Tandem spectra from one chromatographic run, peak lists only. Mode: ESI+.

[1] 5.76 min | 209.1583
77.043	7
81.074	3
95.052	12
105.036	100
149.063	41

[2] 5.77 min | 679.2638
335.226	4
337.111	47
338.115	10
365.143	100
366.148	23
367.157	6
383.181	4
677.452	5

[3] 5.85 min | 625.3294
437.221	9
476.003	3
477.998	5
540.015	10
558.026	3
622.039	100
623.041	24
625.328	31

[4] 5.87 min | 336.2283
79.056	26
89.026	23
105.035	90
143.093	20
145.102	22
149.063	89
149.100	20
150.067	47
177.129	22
179.006	24
197.018	27
215.026	84
247.091	23
285.071	39
287.127	31
294.247	38
336.230	100

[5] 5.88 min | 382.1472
95.091	6
121.106	8
123.086	7
123.117	8
140.110	7
163.120	7
176.997	11
195.010	13
197.021	6
213.041	100
215.028	13
259.102	7
293.217	7
335.154	25
335.216	6
380.254	7
382.143	30

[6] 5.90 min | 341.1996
95.051	3
99.082	3
105.036	100
106.039	4
109.102	3
149.060	3
163.078	92
164.083	7
215.025	5
269.140	3
285.139	4
341.199	41

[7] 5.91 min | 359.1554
83.087	5
105.036	100
106.039	6
107.085	4
121.031	70
122.034	6
125.100	3
149.061	5
161.066	4
163.079	96
164.082	8
179.073	66
180.077	7
357.202	4

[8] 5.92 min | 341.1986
95.087	4
105.036	100
106.039	5
107.086	4
121.106	5
147.120	3
149.063	4
161.062	4
163.078	81
164.081	6
215.030	5
247.089	4
269.139	3
285.134	21
341.199	82

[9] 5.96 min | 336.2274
105.034	59
107.088	27
119.087	27
135.123	26
147.119	29
149.064	81
149.098	26
177.132	34
179.008	30
189.046	30
197.015	52
203.112	29
215.025	87
294.247	38
334.214	24
336.226	100

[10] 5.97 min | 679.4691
335.223	5
337.109	39
338.111	7
363.123	5
365.142	90
365.238	4
366.145	22
367.146	3
367.217	6
677.451	4
679.469	100

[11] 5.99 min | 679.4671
149.062	14
283.028	8
337.109	50
338.112	11
365.140	100
365.235	5
366.145	24
367.155	6
387.057	3
635.214	4
636.205	3
677.455	4
679.470	34

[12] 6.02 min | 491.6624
105.035	39
106.039	3
149.062	65
150.065	7
179.004	4
184.076	7
197.015	7
215.026	12
267.057	6
285.069	9
334.101	100
335.104	12
345.069	4
371.085	13
389.096	11
475.112	28
476.116	8

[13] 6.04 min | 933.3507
469.052	9
619.232	100
620.235	36
621.234	11
637.242	11
638.245	4

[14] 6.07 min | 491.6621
105.035	44
106.039	4
149.062	64
150.065	7
179.005	4
197.015	6
215.026	13
267.057	6
285.068	10
334.101	100
335.104	12
345.069	3
371.085	13
389.096	10
475.113	28
476.116	8

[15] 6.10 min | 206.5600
77.041	22
95.050	26
105.037	100
105.071	5
106.040	8
117.004	7
147.987	5
150.987	25
160.994	16
168.997	20
179.003	25
184.012	4
197.016	73
199.017	4
202.018	7

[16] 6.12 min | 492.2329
105.035	44
106.039	3
149.062	68
150.065	6
179.004	4
197.014	7
215.026	12
267.057	6
285.068	11
334.101	100
335.104	10
345.068	3
371.085	13
389.095	10
475.112	29
476.117	8

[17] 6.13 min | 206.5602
77.040	12
95.050	13
96.059	5
105.036	100
106.038	10
117.004	5
148.991	4
150.986	32
160.994	23
168.997	19
179.005	36
196.962	4
197.015	78
198.018	5

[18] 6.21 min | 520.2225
105.035	10
149.062	89
150.065	9
184.075	100
185.078	7
193.088	6
337.132	5

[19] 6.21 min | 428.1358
99.044	8
105.035	72
106.039	7
125.099	5
145.019	9
145.103	8
149.062	42
149.134	5
150.066	5
157.102	4
163.031	13
179.005	6
181.041	20
197.014	15
212.984	4
215.028	32
219.061	7
241.193	6
242.193	4
245.035	15
249.044	8
263.047	49
267.057	14
271.075	100
272.082	7
283.026	8
285.068	28
286.071	5
289.068	7
307.070	7
315.081	6
355.113	5
373.232	6
390.944	5
425.161	6
426.161	5

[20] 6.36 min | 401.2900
105.033	1
149.062	1
163.078	1
197.011	1
215.025	1
267.059	1
271.074	1
285.067	1
289.080	1
345.147	3
399.310	1
401.290	100

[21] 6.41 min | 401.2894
105.034	2
123.081	1
124.088	1
149.061	2
154.067	4
155.074	9
156.082	13
157.088	3
163.077	1
169.089	1
170.097	1
186.033	1
187.065	1
197.095	1
204.046	5
212.144	4
213.152	1
214.159	1
215.023	1
228.142	1
244.138	1
333.210	1
399.187	9
399.309	1
401.290	100

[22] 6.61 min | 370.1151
95.050	5
105.034	100
106.038	7
150.985	6
163.076	41
164.079	5
168.997	4
191.016	4
209.027	10
212.986	5
235.006	3
253.017	19
357.044	4

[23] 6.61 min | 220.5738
77.039	9
81.034	4
95.050	15
105.035	75
106.039	6
132.974	5
150.985	54
151.986	6
154.978	4
160.992	12
164.966	5
168.995	36
169.999	4
179.003	35
182.976	4
197.012	63
198.017	5
200.985	4
209.026	6
212.986	7
215.023	100
216.027	4

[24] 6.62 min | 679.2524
337.106	100
338.109	19
365.137	61
366.141	13

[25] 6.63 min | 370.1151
77.040	3
95.050	5
105.034	100
105.070	3
106.039	9
148.990	3
150.986	8
163.075	36
164.079	4
168.996	6
209.027	11
212.984	5
230.995	3
253.017	20

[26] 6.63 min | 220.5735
77.038	11
81.036	5
95.050	9
105.034	79
106.036	10
130.979	6
150.985	59
151.990	5
160.993	13
168.995	20
169.998	10
179.003	26
197.013	54
198.019	4
209.026	5
212.986	6
215.024	100
216.028	5

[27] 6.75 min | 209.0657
77.040	13
95.049	14
105.011	5
105.034	100
106.040	7
117.001	5
149.061	26
160.992	14
179.002	14
197.013	41

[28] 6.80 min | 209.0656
77.040	9
95.049	15
105.034	100
149.059	26
160.990	8
179.002	19
197.014	41

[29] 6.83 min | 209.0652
77.039	5
95.051	16
105.035	100
149.060	25
160.994	7
179.002	19
197.013	62

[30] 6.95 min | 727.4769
85.104	11
87.047	13
89.063	53
102.071	16
117.094	6
121.069	29
124.085	20
131.075	9
133.090	100
134.093	7
144.082	21
146.100	11
147.085	15
149.100	7
155.105	13
165.096	18
166.096	17
175.102	7
177.118	50
188.109	10
209.124	6
210.126	7
221.145	13
247.213	59
248.217	11
273.230	7
291.241	48
292.245	9
363.188	6
407.216	17
451.243	17
495.271	13
724.449	63
724.952	52
725.455	30
725.955	11

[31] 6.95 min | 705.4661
85.104	6
87.048	7
89.063	30
102.071	11
121.069	19
124.085	13
131.074	5
133.090	62
134.094	4
144.082	10
146.099	7
147.085	9
149.100	5
155.105	9
163.080	5
165.096	12
166.096	10
175.103	4
177.118	31
188.109	5
209.123	4
210.125	4
221.145	7
247.214	38
248.216	7
291.241	29
292.243	7
365.147	100
366.150	18
407.215	9
451.242	10
495.271	8
702.434	41
702.936	30
703.438	16
703.943	6

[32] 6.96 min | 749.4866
85.104	8
87.047	11
89.063	49
102.072	13
121.068	22
124.085	15
131.075	7
133.090	100
134.094	8
144.082	27
146.099	7
147.085	14
149.101	8
155.105	9
165.097	18
166.096	23
175.102	8
177.118	48
188.110	14
209.124	6
210.124	9
221.146	14
247.214	61
248.217	10
273.230	7
291.241	49
292.245	11
363.188	7
407.216	19
451.244	23
452.247	7
495.270	16
746.462	80
746.967	64
747.470	38
747.975	14

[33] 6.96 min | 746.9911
71.088	6
85.104	6
87.047	11
89.063	50
102.071	11
117.094	5
121.068	20
124.085	15
131.074	8
133.090	100
134.094	6
144.082	22
146.099	8
147.085	13
149.100	7
155.105	11
165.096	17
166.096	22
175.103	8
177.118	49
188.110	14
209.123	6
210.124	8
221.146	13
232.138	6
247.213	59
248.217	12
273.229	7
291.241	51
292.244	11
363.188	7
407.216	17
451.243	18
452.249	5
495.270	12
496.274	5

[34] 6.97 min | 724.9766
85.104	10
87.047	12
89.063	55
102.071	15
117.095	5
121.069	25
124.085	15
131.075	10
133.090	100
134.093	5
135.086	6
144.082	25
146.098	8
147.085	13
149.100	8
155.105	11
165.096	17
166.096	23
175.103	7
177.118	47
188.109	11
209.124	7
210.124	9
221.146	16
232.139	6
247.213	61
248.217	10
273.230	6
291.240	51
292.244	10
363.188	8
365.146	6
407.216	15
451.244	20
452.246	6
495.271	13

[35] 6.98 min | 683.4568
80.058	8
85.106	13
87.048	11
89.064	57
102.072	14
121.070	37
124.086	19
131.076	7
133.092	100
134.096	6
144.084	20
146.100	10
147.087	17
149.103	8
155.107	11
163.120	6
165.098	20
166.098	17
177.120	46
188.112	11
210.127	6
221.148	12
247.216	62
248.220	12
291.245	41
292.248	9
363.195	7
365.151	8
366.155	8
407.221	17
451.249	22
495.277	14
680.430	94
680.931	71
681.433	37
681.935	12

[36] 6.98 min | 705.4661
85.106	7
87.048	8
89.064	38
102.073	14
121.070	26
124.086	13
131.076	6
133.092	75
134.095	6
144.084	24
146.101	9
147.087	12
149.102	6
155.106	7
165.099	16
166.098	18
175.105	7
177.120	39
188.111	9
210.126	8
221.148	12
247.217	52
248.220	10
291.244	38
292.247	8
363.192	8
365.152	100
366.156	18
407.221	20
451.248	21
452.254	6
495.277	14
702.442	78
702.945	58
703.446	30
703.950	10

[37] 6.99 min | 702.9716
71.089	7
85.105	9
87.049	9
89.064	58
102.072	11
117.096	6
121.070	26
124.087	17
131.076	6
133.092	100
134.095	7
144.084	27
146.101	9
147.087	18
149.103	10
155.107	11
165.099	19
166.098	26
175.105	8
177.120	50
188.112	12
209.126	7
210.126	10
221.148	15
232.140	6
247.216	62
248.220	13
291.245	50
292.249	10
363.193	7
365.151	57
407.222	19
451.249	23
495.276	16
539.305	6

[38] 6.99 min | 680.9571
85.106	13
87.048	10
89.064	52
102.072	14
121.070	31
124.086	16
131.077	8
133.092	100
134.096	7
135.088	6
144.083	26
146.101	9
147.087	15
149.102	10
155.107	9
163.119	6
165.098	19
166.098	22
175.104	8
177.120	46
188.112	12
209.126	7
210.127	8
221.148	12
247.216	66
248.219	14
291.244	51
292.248	10
337.119	21
363.194	9
365.152	58
366.154	9
407.221	20
451.249	22
495.279	16
539.305	7

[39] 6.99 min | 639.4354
80.058	7
85.105	7
87.048	8
89.064	40
102.072	14
121.070	35
124.086	14
131.076	6
133.092	78
135.088	5
144.084	17
146.100	8
147.087	14
149.102	8
155.106	9
163.118	5
165.098	19
166.098	14
177.120	37
188.111	7
209.126	5
210.128	5
221.148	10
247.216	48
248.220	11
291.245	31
292.247	6
363.192	5
407.221	16
451.249	17
495.274	9
636.401	100
636.903	67
637.404	34
637.906	10

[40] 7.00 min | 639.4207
73.033	5
80.059	5
85.105	7
87.048	8
89.064	44
102.072	11
121.070	31
124.087	14
131.076	5
133.092	70
135.087	5
144.084	18
146.101	8
147.087	13
149.103	8
155.106	6
163.119	6
165.098	15
166.098	16
177.120	31
188.112	8
210.128	5
221.147	7
247.216	47
248.220	8
291.244	26
292.247	7
363.192	8
407.221	15
451.249	16
452.253	5
495.276	12
636.401	100
636.903	71
637.404	35
637.905	10

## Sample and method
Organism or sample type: Homo sapiens
MS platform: maXis
Preparation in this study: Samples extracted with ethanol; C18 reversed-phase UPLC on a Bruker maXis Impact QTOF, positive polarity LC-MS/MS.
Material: oral cavity swab
Clinical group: healthy late preterm infant
Method: C18 RP-UPLC maXis Impact positive mode
Keywords: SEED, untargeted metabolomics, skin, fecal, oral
